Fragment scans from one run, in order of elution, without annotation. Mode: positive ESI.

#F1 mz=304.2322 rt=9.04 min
- INTENSE [above 20% of base peak]: 212.2363; 213.2363
- MODERATE [5-20%]: 115.0334; 146.9232; 206.8119; 234.1243; 240.2297; 247.1233; 270.1300; 275.1545; 280.0821; 291.1711

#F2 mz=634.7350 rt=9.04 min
- INTENSE [above 20% of base peak]: 158.9635; 217.0912; 226.9501; 300.0815; 311.2962; 522.3285
- MODERATE [5-20%]: 156.9853; 168.9834; 227.0887; 227.9517; 323.0487; 447.9038; 609.3486; 631.4264

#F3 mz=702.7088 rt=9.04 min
- INTENSE [above 20% of base peak]: 158.9636; 226.9509
- MODERATE [5-20%]: 123.0757; 164.1648; 242.9240; 252.9736; 362.9251; 429.2905; 430.9115; 436.9446; 628.1851; 669.9495; 670.4750; 672.3779

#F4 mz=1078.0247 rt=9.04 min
- INTENSE [above 20% of base peak]: 158.9563; 218.9249; 226.9509; 227.9593; 259.9149; 362.9324; 401.0025; 409.1940; 430.9108; 446.1112; 447.8996; 532.8837; 566.8829; 659.9370

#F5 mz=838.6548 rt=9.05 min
- INTENSE [above 20% of base peak]: 158.9605; 226.9507
- MODERATE [5-20%]: 173.0772; 174.0843; 175.1216; 216.9270; 230.9226; 294.9339; 302.6901; 362.9209; 365.8905; 377.1955; 430.9113; 634.8569

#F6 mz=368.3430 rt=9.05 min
- INTENSE [above 20% of base peak]: 149.1315; 165.9751; 182.8414; 188.9849; 221.0946; 283.2653; 299.1376; 322.1157; 324.3234; 325.3123; 351.1905; 365.0193; 365.2170; 366.2904

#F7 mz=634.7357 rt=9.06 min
- INTENSE [above 20% of base peak]: 158.9631; 226.9526
- MODERATE [5-20%]: 98.8775; 160.9751; 227.9584; 293.1373; 311.3381; 429.3482; 598.4083; 598.8762; 600.8791; 609.3633; 632.4434; 632.5023

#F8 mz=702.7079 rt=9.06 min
- INTENSE [above 20% of base peak]: 158.9646; 226.9514
- MODERATE [5-20%]: 122.0962; 158.2045; 166.9509; 213.1680; 242.9209; 362.9225; 495.8681; 635.3685; 669.4324; 669.4614; 670.4769; 699.5343

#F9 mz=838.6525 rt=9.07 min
- INTENSE [above 20% of base peak]: 158.9645; 226.9495; 430.9138
- MODERATE [5-20%]: 230.1490; 294.9384; 360.2856; 362.9251; 363.9258; 366.9153; 434.9002; 436.3000; 469.3234; 685.3987; 835.6080

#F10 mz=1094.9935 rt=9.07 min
- INTENSE [above 20% of base peak]: 129.0731; 158.9586; 226.9503; 294.9290; 362.9249; 394.1967; 430.9181; 432.9269; 441.1105; 514.8549; 685.1174; 766.7791; 1093.1936; 1093.2579

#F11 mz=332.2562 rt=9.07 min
- INTENSE [above 20% of base peak]: 118.0650; 129.9791; 215.1281; 240.2714; 241.2765; 314.1185; 330.3003

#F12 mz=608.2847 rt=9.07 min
- INTENSE [above 20% of base peak]: 134.9968; 141.0889; 197.9750; 206.9579; 226.9478; 283.2675; 284.2636; 311.2924; 495.7573; 502.5916; 566.1297; 587.8613; 589.0296; 605.4169

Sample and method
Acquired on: maXis
Preparation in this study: Compounds diluted from 10 mM DMSO stock into methanol to 10 µM; Kinetex C18 column, 7 min water-acetonitrile gradient with 0.1% formic acid, Bruker maXis qTOF, positive ESI, data-dependent MS/MS.
Extract: methanol
Method: Bruker maXis qTOF, C18, positive ESI, data-dependent MS/MS
Run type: standard
Material: 5-(3-Furan-2-yl-acryloyl)-2,2-dimethyl-4,6-dioxo-cyclohexanecarboxylic acid methyl ester
Dataset: Pretwick Phytochemical Library (NIH)
